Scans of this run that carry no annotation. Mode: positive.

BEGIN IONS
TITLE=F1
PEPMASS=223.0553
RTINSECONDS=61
103.0519 19
107.0593 26
108.0671 62
109.0747 18
110.0742 9
119.0506 8
120.0807 45
129.1007 12
131.0664 11
134.0603 50
135.0234 7
135.0650 9
136.0730 7
138.0671 7
138.0942 7
141.0425 12
146.0686 20
149.1040 9
159.0806 12
161.1059 16
164.0406 7
164.0924 8
166.0872 14
168.0508 10
169.0647 17
170.0688 18
175.1242 7
185.0810 52
185.9683 7
186.0887 100
187.0932 33
190.0620 7
194.8990 7
199.0894 7
221.0604 7
221.1280 16
END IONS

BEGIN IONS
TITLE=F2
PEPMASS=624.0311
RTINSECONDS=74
125.9895 1
269.9351 1
287.9468 1
289.9417 2
331.9528 2
351.9593 2
353.9512 1
393.9682 4
413.9751 3
415.9723 3
455.9854 4
457.9810 1
475.9942 4
477.9886 5
478.9814 1
540.0051 14
541.0068 1
558.0151 5
559.0181 1
622.0290 100
624.0319 3
END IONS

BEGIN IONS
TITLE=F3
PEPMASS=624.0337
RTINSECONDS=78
247.9348 1
274.9313 1
289.9424 1
331.9535 2
351.9603 2
393.9703 4
413.9784 3
414.9639 1
415.9715 2
455.9864 3
475.9927 4
477.9893 4
540.0045 14
541.0095 2
558.0154 4
622.0293 100
624.0325 3
END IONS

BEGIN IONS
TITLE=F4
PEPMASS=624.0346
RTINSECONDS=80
287.9457 1
289.9406 2
331.9529 1
333.9482 1
351.9621 1
352.9459 1
353.9522 1
373.9633 1
393.9727 3
413.9743 2
415.9716 2
455.9853 3
475.9941 2
477.9879 5
478.9884 1
540.0051 12
541.0048 2
558.0137 5
622.0286 100
624.0305 2
END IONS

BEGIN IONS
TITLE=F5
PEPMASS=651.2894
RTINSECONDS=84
126.0547 20
127.0571 6
130.0482 6
134.9796 5
138.0552 18
138.0757 6
144.0655 14
147.0770 12
162.0735 5
168.0623 16
181.0997 5
186.0748 21
197.1054 6
203.1018 9
204.0858 42
205.0957 5
213.0376 5
227.0993 6
231.0976 8
239.1413 6
244.1283 100
245.1296 18
282.1436 6
329.1443 6
357.1656 5
357.2108 8
366.1345 12
368.2551 5
373.1500 5
384.0722 5
396.1048 6
397.1559 5
448.2347 6
587.3011 7
588.3019 6
649.3157 8
END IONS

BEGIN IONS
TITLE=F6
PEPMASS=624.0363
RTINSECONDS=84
269.9363 1
274.9302 1
287.9479 1
289.9430 2
331.9521 3
351.9604 1
353.9542 1
393.9713 3
413.9757 2
415.9715 2
455.9839 3
457.9819 2
475.9933 3
477.9876 6
478.9922 1
540.0059 15
541.0052 4
558.0166 5
622.0292 100
624.0318 3
END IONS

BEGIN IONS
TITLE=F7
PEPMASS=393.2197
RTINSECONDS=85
103.0512 11
116.0697 17
120.0794 21
124.0390 92
128.1021 11
136.0767 10
139.0562 12
150.0915 10
161.0573 10
164.1043 11
173.1292 11
178.0627 16
182.0386 10
189.1206 11
198.1097 14
210.1094 13
212.1259 27
216.1220 26
228.1067 11
229.1528 13
230.1386 100
231.1399 17
268.0808 62
269.0866 16
289.0635 10
303.1064 11
307.1647 25
308.1666 10
309.1790 26
327.1575 10
335.1642 10
339.1902 10
347.1953 10
355.1837 46
357.2029 10
359.1573 10
END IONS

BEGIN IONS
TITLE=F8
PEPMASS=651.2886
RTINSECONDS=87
106.1084 7
109.0296 8
121.8472 5
126.0532 21
127.0409 5
130.0553 5
138.0564 13
138.9762 4
144.0641 20
145.0618 5
147.0754 11
148.0782 5
159.1187 5
186.0767 29
187.1167 6
203.1062 6
204.0874 25
227.1038 12
231.0950 19
232.1075 8
244.1290 100
245.1290 12
255.1302 5
262.0963 5
301.1300 5
316.1116 5
327.1469 5
343.1157 5
357.2078 13
366.1343 8
419.1013 4
474.4765 5
490.9886 5
521.1917 4
587.3031 13
651.2984 6
END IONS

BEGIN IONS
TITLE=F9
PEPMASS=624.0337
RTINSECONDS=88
269.9385 2
289.9442 1
290.9258 1
309.9507 1
331.9511 3
351.9587 1
353.9536 1
393.9709 3
413.9762 2
415.9714 3
455.9850 4
457.9819 1
475.9921 5
477.9884 7
478.9920 1
540.0043 12
541.0086 1
558.0141 4
622.0286 100
624.0330 2
END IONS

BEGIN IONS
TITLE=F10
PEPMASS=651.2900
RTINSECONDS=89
82.0699 6
109.0295 7
126.0525 17
127.0596 9
129.1006 6
138.0559 26
144.0662 35
145.0661 11
147.0789 16
151.0569 6
168.0619 6
186.0774 22
204.0858 52
205.0853 13
231.0544 6
231.0959 18
244.1276 100
245.1294 15
256.0956 7
282.1001 8
300.8196 6
304.1315 7
305.1329 8
306.1175 6
337.1432 7
344.1797 11
346.1909 8
357.2096 12
366.1476 11
373.1920 6
375.2838 7
383.1687 7
387.1908 8
425.1946 7
450.9782 7
587.3122 9
END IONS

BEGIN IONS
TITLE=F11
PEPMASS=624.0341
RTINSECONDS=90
125.9904 1
269.9376 1
287.9491 1
290.9295 2
331.9555 3
333.9479 2
349.9636 1
351.9601 2
393.9694 4
411.9839 1
413.9753 3
415.9723 2
455.9857 5
457.9812 2
475.9925 3
477.9880 5
540.0045 13
541.0045 2
558.0170 5
559.0135 1
622.0295 100
624.0303 2
END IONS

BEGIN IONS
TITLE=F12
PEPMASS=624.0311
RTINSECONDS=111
269.9378 1
289.9432 2
331.9560 2
333.9487 1
351.9622 1
393.9692 3
413.9764 3
415.9737 3
455.9867 3
457.9814 1
475.9919 4
477.9871 7
540.0043 15
541.0106 2
558.0161 5
622.0294 100
624.0320 3
END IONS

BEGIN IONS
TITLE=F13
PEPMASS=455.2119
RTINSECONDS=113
110.1012 13
120.0843 13
121.0675 13
136.0749 27
153.0326 13
153.0767 14
160.0807 14
167.0889 14
171.1244 14
173.0794 13
184.0503 14
187.0108 14
188.0682 26
191.0432 14
193.0389 15
195.0754 100
196.0776 30
199.0587 13
223.0710 85
223.1172 17
224.0699 21
225.0305 13
226.0783 14
229.0709 13
258.7442 15
269.8666 13
272.9620 34
294.1417 25
317.0826 13
357.1396 18
360.0660 14
373.1754 25
395.1071 17
421.1987 14
431.7000 15
445.1933 13
END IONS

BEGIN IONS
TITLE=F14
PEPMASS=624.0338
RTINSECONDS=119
125.9914 1
269.9357 1
289.9425 1
290.9264 1
331.9518 2
351.9619 2
353.9568 1
373.9647 1
393.9699 4
395.9632 1
413.9740 2
415.9727 2
455.9856 3
457.9871 1
475.9941 4
477.9888 6
540.0054 16
541.0095 2
558.0142 6
559.0195 1
622.0297 100
624.0341 2
END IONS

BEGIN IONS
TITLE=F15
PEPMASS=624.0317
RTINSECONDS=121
289.9398 1
331.9524 1
351.9588 1
352.9405 1
393.9701 3
413.9744 2
415.9710 2
455.9870 3
457.9829 1
475.9920 3
477.9885 6
540.0056 15
541.0064 2
558.0151 5
622.0295 100
624.0340 2
END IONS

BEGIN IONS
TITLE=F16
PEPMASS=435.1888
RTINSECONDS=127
130.0631 13
143.0374 83
144.0449 12
147.1107 19
153.0210 54
158.0809 12
159.0900 14
161.0478 86
169.0710 10
171.0321 68
172.0364 14
179.0613 42
189.0434 100
198.0509 12
203.1041 13
207.0540 59
208.0583 16
225.0632 43
226.1558 16
229.0526 14
229.1109 46
235.0509 32
243.0706 11
247.0301 11
247.1218 30
253.0576 12
255.0855 14
257.1029 22
275.1138 46
276.1172 17
292.1106 12
293.1261 88
294.1280 16
303.1073 23
321.1198 23
322.1273 15
END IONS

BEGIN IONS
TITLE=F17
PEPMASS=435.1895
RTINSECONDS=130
102.0576 11
110.0712 11
131.1414 11
143.0378 100
144.0392 15
153.0211 77
159.0914 22
161.0466 73
163.0388 15
169.0799 15
171.0322 92
179.0567 30
187.0868 14
189.0424 80
190.0468 14
198.0493 15
200.0779 12
207.0524 83
208.0574 16
209.0498 11
225.0634 18
229.1098 25
235.0478 13
247.1250 42
253.0586 14
255.0804 17
257.1040 29
275.1157 82
276.1174 15
290.1359 11
293.1245 68
293.1598 11
295.1325 14
303.1126 35
321.1213 42
339.1321 15
END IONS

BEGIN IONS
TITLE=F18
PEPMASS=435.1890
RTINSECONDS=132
116.0700 14
125.0259 13
143.0380 93
153.0207 94
159.0901 26
161.0487 51
171.0318 100
173.0487 13
179.0573 26
180.0384 20
189.0422 79
196.0671 13
203.1008 18
207.0529 60
208.0590 19
211.0979 15
217.0349 12
225.0620 48
226.1529 13
229.1105 53
231.0977 17
236.0548 13
239.1082 16
243.0524 11
245.0888 17
247.1225 60
255.0785 22
257.1049 59
262.1282 13
275.1142 57
293.1257 55
294.1352 16
303.1145 25
321.1215 45
339.1317 20
340.1349 13
END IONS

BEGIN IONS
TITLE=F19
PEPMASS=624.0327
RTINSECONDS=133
287.9480 1
289.9420 1
290.9276 1
311.9468 1
331.9523 2
351.9599 2
373.9662 1
393.9688 4
413.9757 2
415.9716 2
455.9889 3
457.9851 1
475.9920 4
477.9875 5
478.9874 1
540.0038 14
541.0073 2
558.0156 5
622.0290 100
624.0318 3
END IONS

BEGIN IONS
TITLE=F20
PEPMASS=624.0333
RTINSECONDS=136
287.9470 1
289.9439 2
331.9534 2
351.9604 2
393.9688 3
395.9657 1
413.9738 2
415.9688 3
455.9867 4
457.9844 1
475.9905 5
477.9878 8
540.0046 14
541.0051 1
558.0122 3
622.0290 100
624.0320 3
END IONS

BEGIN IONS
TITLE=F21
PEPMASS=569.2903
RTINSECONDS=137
132.0992 6
144.0633 8
161.0478 7
164.1072 16
177.0526 8
182.0050 5
184.0892 5
186.1097 10
196.1322 19
197.1310 11
199.1764 5
210.1076 10
213.1273 8
217.0397 6
230.1334 11
240.1145 5
245.1922 10
271.1382 5
276.1360 5
277.1904 10
292.1046 5
296.1289 5
323.1954 100
324.1976 13
335.2032 7
336.1590 5
353.2058 14
361.2775 5
371.2184 20
389.2253 22
392.2052 7
421.4405 6
473.3041 5
485.6870 5
533.2669 6
534.2767 5
END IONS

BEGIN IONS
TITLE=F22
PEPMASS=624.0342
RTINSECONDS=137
287.9499 1
289.9428 1
290.9272 1
311.9475 1
331.9520 3
351.9582 1
373.9667 1
393.9683 3
413.9739 2
415.9712 3
455.9876 3
475.9934 4
477.9864 6
540.0045 16
541.0076 3
558.0164 3
622.0291 100
624.0331 2
END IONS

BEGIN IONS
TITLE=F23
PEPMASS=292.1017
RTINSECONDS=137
91.0037 8
91.0537 18
96.0768 7
98.0605 7
100.0204 11
107.0853 13
112.0747 8
118.0707 8
119.0503 11
121.0368 7
127.0674 8
130.0637 10
130.1122 8
132.9848 7
136.0752 100
137.0935 8
139.0466 10
151.0790 10
155.0920 7
158.0632 10
162.0609 9
163.0366 9
174.0594 14
174.9838 8
181.0650 7
198.1202 7
199.0904 10
209.1389 7
211.0885 7
212.9564 7
213.0202 7
219.1356 9
236.1239 8
241.1145 7
248.1385 7
256.1479 8
END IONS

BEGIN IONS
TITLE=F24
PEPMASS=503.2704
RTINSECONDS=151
115.0857 25
120.0790 29
126.0541 29
127.0851 93
128.0706 40
129.0994 36
143.1186 25
155.0800 69
156.0993 34
157.0956 45
163.0394 31
169.0969 33
173.0539 31
177.0507 33
183.0756 27
185.0932 46
195.1122 52
203.0990 27
210.0886 26
216.1007 26
217.1189 59
227.1091 31
244.1266 100
254.1589 37
258.1506 25
268.1273 36
283.1770 29
286.1379 33
306.1906 28
334.1845 30
341.1778 74
351.2084 35
360.2027 30
366.2248 35
380.2330 25
481.2421 26
END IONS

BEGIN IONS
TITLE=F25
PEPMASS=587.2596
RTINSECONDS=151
96.0440 7
98.0586 9
108.0428 7
109.0275 7
116.0690 23
126.0544 57
126.0774 7
127.0393 7
127.0570 10
138.0542 44
144.0644 96
156.0794 6
168.0648 37
169.0659 7
182.0978 8
185.0936 11
186.0761 92
187.0777 8
189.0850 12
203.1011 40
204.0847 87
205.0868 6
206.0944 5
217.1197 6
229.1539 31
230.1569 9
231.0961 100
232.1005 14
245.1094 10
314.1650 6
344.1786 51
345.1837 13
366.1365 15
366.1854 6
367.1422 7
459.2424 20
END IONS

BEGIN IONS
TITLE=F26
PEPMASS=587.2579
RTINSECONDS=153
96.0460 10
97.0284 6
98.0585 6
99.0630 5
109.0278 7
116.0703 19
117.0735 6
126.0538 76
127.0417 8
130.0465 6
138.0538 78
139.0569 8
144.0646 73
144.0917 11
145.0685 6
168.0644 19
171.0808 5
185.0891 8
186.0749 100
203.1024 43
204.0857 87
205.0876 18
229.1541 46
231.0970 94
232.1000 12
233.0999 7
238.0869 5
245.1117 6
270.0003 5
316.1825 5
344.1804 51
345.1854 18
366.1353 19
367.1472 7
387.1793 6
459.2418 20
END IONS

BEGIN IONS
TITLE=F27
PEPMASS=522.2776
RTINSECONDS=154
100.0765 17
127.0850 100
130.1029 17
136.0744 18
155.0805 68
167.1216 19
169.0633 18
177.0552 16
179.1150 23
181.0778 15
185.0911 21
186.0854 19
187.0691 38
210.1203 20
214.1909 16
252.1348 22
254.0795 21
274.0900 18
281.1143 16
283.1735 20
284.1232 31
285.1214 19
301.1428 22
345.7165 16
351.2100 21
398.2016 17
407.2267 25
443.2699 15
464.2576 20
478.2336 18
493.2792 18
498.2683 23
507.2801 40
507.7736 34
508.2834 32
513.2942 22
END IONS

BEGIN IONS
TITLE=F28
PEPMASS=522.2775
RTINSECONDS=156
102.0516 26
120.0817 25
121.0302 25
126.0554 39
127.0862 100
128.0875 19
138.0523 30
144.0648 22
145.0585 17
155.0798 92
156.0826 29
167.1174 27
168.1161 17
169.0658 19
173.1254 20
177.0539 25
195.1106 47
197.0472 21
203.0834 27
210.0852 21
217.1141 23
232.0843 24
239.1092 21
244.1275 18
252.1308 21
254.1552 21
284.1234 21
297.1524 19
298.1329 25
323.2066 26
329.0901 19
351.2065 20
417.1097 19
493.2847 20
507.2775 20
507.7824 30
END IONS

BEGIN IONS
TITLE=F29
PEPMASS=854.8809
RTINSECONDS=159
85.9283 3
86.9428 3
96.0422 3
126.0543 29
127.0389 5
138.0549 37
139.0589 5
144.0656 20
150.0522 3
168.0642 18
169.1002 6
174.1303 3
186.0753 43
187.0787 8
204.0864 100
205.0887 14
266.1473 4
274.0936 4
350.1433 3
365.2187 4
366.1402 8
431.1903 3
434.3636 3
440.0785 3
448.2146 3
449.2225 3
462.2711 5
468.2090 4
533.2177 3
556.8089 2
630.2711 24
631.2770 9
632.2730 4
632.3059 3
651.2928 5
833.3531 5
END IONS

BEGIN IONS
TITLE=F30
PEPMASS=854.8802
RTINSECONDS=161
98.0644 3
109.0289 3
126.0539 34
127.0576 6
138.0540 26
141.1012 3
144.0648 15
168.0639 15
169.0958 6
186.0755 41
187.0780 4
203.0930 3
204.0857 100
205.0867 11
266.1484 5
274.0947 5
294.1771 3
337.2198 4
350.1398 3
365.2157 7
366.1396 10
367.1390 3
403.1932 2
450.1808 3
462.2769 4
463.2664 2
569.2137 3
612.2531 3
630.2704 39
631.2758 13
660.3625 3
717.3826 3
826.3947 7
832.4078 3
833.3508 7
834.3601 3
END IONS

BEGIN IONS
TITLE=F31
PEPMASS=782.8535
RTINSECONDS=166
126.0547 56
138.0542 22
141.1003 9
144.0655 20
146.0999 5
168.0649 26
168.0955 7
169.0659 6
169.0963 8
173.1664 5
186.0749 39
203.0942 5
204.0856 100
205.0860 7
210.1175 6
211.0578 7
217.1159 8
227.1075 9
267.1533 8
267.7124 6
274.0964 15
292.0940 7
337.2268 8
352.0990 6
353.1867 10
358.1335 6
366.1393 6
439.1117 8
462.2717 12
485.0565 6
486.2188 65
487.2221 20
570.1620 6
689.2969 11
692.3033 9
775.4157 7
END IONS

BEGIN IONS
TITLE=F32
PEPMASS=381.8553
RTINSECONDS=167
110.0702 96
111.0717 12
112.0857 21
116.0688 10
120.0805 48
123.0779 10
127.0517 14
129.0660 9
129.1012 17
136.0353 13
136.0750 23
138.0549 13
146.0976 10
155.0444 15
156.0758 100
157.1024 9
162.0940 10
164.1153 9
165.0529 9
166.0580 10
172.0729 17
173.1280 21
187.0794 16
195.1148 12
198.0852 13
199.1075 25
221.1269 14
227.1032 17
237.1358 9
244.1631 10
245.1203 9
255.1415 14
259.1059 14
287.1483 20
313.2054 9
341.2157 9
END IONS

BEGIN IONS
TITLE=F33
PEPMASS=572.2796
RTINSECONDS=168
110.0721 100
126.0573 35
133.0604 23
138.0520 30
142.0487 22
144.0680 29
145.0573 25
155.9279 20
156.0761 98
163.0390 20
168.0691 32
183.1105 28
188.1150 21
197.1264 23
199.1053 24
200.0356 27
201.1216 26
204.0860 24
213.1171 30
215.1368 22
226.1139 28
227.1038 26
229.1505 31
230.1120 35
237.1366 28
255.1459 27
287.1447 22
309.1543 22
313.1715 35
314.1373 25
326.1758 23
368.1785 31
410.2168 22
424.1223 27
570.1901 25
572.2826 44
END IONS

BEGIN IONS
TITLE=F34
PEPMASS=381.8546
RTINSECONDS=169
110.0704 71
115.0464 13
117.0691 31
120.0794 38
127.0489 16
127.0857 12
129.1022 20
130.0827 13
136.0758 42
152.0382 13
156.0753 100
159.1146 12
165.1020 16
167.0430 14
172.0735 31
173.1279 59
177.1273 12
180.0992 13
182.0831 14
187.1048 18
188.1047 12
195.0806 15
201.1251 22
221.1305 13
223.1277 18
227.1030 22
238.1190 14
239.1449 12
244.1613 13
248.1336 14
273.1201 21
281.1561 12
287.1539 13
296.1612 13
313.1796 13
366.1846 15
END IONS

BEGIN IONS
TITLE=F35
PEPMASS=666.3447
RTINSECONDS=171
138.0708 11
144.0637 19
150.0716 12
155.0820 31
165.0554 12
171.0745 37
173.0931 14
183.1466 34
186.0749 17
191.0719 17
204.0807 13
206.0943 13
229.1180 100
230.1203 19
240.0692 12
240.1462 17
244.1250 18
264.1467 17
268.1263 21
274.0899 31
286.1362 23
325.0416 20
325.1531 20
353.2212 56
381.2133 30
392.2338 13
410.2411 20
438.2339 55
440.2380 19
495.2616 12
496.2740 16
535.2878 20
553.2896 14
563.0692 12
583.8940 12
666.3454 91
END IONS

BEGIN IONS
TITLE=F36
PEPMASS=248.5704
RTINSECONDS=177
106.0282 14
122.0229 2
124.0392 100
125.0421 10
126.0446 2
130.0629 2
136.0626 2
144.0506 1
159.0105 1
166.0482 1
172.1139 1
185.0710 2
192.0652 1
END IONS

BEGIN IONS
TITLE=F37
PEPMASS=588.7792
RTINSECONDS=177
126.0545 16
127.0852 21
133.0685 16
138.0566 15
142.0490 26
143.0823 19
155.0807 56
159.0900 24
161.0613 17
171.0763 82
187.1071 100
188.1116 25
189.0906 16
201.1207 17
203.1015 15
215.1425 22
222.1260 18
229.1517 18
244.1285 25
268.1247 22
272.1219 16
300.1174 43
325.1493 22
357.1328 16
357.1763 45
365.1794 28
371.1919 22
372.1602 16
399.1861 32
428.2159 18
438.2005 27
454.2301 43
455.2245 20
456.2116 17
511.2459 21
553.2583 16
END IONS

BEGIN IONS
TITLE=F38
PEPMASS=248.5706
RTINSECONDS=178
98.0605 1
106.0283 12
109.0315 1
122.0229 3
124.0389 100
125.0418 11
130.0656 1
159.0105 1
162.0887 1
169.0737 1
177.0254 1
184.0622 1
223.0251 1
229.0618 1
END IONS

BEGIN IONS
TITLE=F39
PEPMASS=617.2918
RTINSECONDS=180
127.0865 22
141.1030 37
143.0818 37
155.0797 37
161.0592 16
167.0799 18
171.0756 81
183.1131 16
211.1067 28
226.1203 17
228.0964 24
228.1338 20
244.1281 100
245.1290 27
268.1302 41
272.1230 24
286.1383 23
297.1547 17
300.1183 60
301.1471 22
311.1660 15
325.1513 22
339.1687 20
371.1919 17
399.1825 29
410.2063 18
413.1820 18
414.1988 46
438.1971 26
456.2099 26
475.9923 16
511.2498 49
512.2513 24
535.2491 31
540.0032 16
592.2698 26
END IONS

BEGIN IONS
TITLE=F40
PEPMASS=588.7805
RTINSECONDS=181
127.0849 14
139.0841 13
143.0796 30
155.0808 38
171.0756 55
187.1073 100
188.1105 11
203.0990 11
209.1316 10
211.1061 20
215.1417 10
217.0865 12
228.0966 10
228.1305 10
241.1345 10
244.1266 17
268.1277 31
272.1213 12
285.1577 15
300.1173 68
301.1181 13
311.1739 10
312.1130 10
325.1492 17
326.1550 10
357.1771 46
358.1792 16
371.1906 13
397.1665 14
399.1855 17
411.1874 10
438.1920 16
454.2291 47
455.2310 18
456.2081 20
553.2625 23
END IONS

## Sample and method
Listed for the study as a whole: Homo sapiens, Rattus norvegicus
MS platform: maXis
Preparation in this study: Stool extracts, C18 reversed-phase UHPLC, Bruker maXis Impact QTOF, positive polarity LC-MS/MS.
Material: stool
Method: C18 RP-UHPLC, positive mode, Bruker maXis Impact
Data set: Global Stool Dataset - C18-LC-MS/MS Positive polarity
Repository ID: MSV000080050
